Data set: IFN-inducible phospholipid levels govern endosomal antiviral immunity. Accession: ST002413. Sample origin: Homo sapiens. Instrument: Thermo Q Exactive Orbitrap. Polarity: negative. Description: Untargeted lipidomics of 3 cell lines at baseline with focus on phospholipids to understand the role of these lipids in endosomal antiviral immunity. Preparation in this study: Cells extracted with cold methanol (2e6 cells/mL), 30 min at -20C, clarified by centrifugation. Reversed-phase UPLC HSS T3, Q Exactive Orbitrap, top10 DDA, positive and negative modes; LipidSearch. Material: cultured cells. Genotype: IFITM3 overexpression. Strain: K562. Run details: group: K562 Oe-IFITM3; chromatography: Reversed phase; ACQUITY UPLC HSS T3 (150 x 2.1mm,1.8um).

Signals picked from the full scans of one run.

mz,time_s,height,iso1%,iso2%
516.163,401,6.2e3,-,-
440.153,401,6.1e3,-,-
423.163,401,6.0e3,-,-
475.201,401,5.6e3,-,-
403.130,401,5.2e3,-,-
727.551,401,4.6e3,-,-
209.850,401,4.5e3,-,-
165.837,401,4.5e3,-,-
205.160,401,4.1e3,-,-
245.896,402,5.5e3,-,-
598.167,402,5.1e3,-,-
179.860,402,5.0e3,-,-
199.851,402,4.7e3,-,-
186.122,402,4.0e3,-,-
206.851,402,4.0e3,-,-
284.196,402,3.8e3,-,-
192.856,403,6.2e3,-,-
437.179,403,6.1e3,-,-
220.996,403,5.4e3,-,-
507.149,403,4.5e3,-,-
461.099,403,4.3e3,-,-
165.019,403,4.2e3,-,-
210.932,403,3.8e3,-,-
227.208,403,3.7e3,-,-
195.906,403,1.7e4,-,-
196.902,403,7.0e3,-,-
626.349,403,6.6e3,-,-
186.158,403,5.8e3,-,-
612.333,403,5.4e3,-,-
242.874,403,4.9e3,-,-
163.840,403,4.5e3,-,-
172.098,403,3.9e3,-,-
448.139,404,4.6e3,-,-
288.949,404,4.3e3,-,-
450.265,404,1.3e4,-,-
578.349,404,1.2e4,-,-
969.603,404,6.3e3,-,-
482.138,404,5.3e3,-,-
585.367,404,4.6e3,-,-
367.233,405,8.9e3,-,-
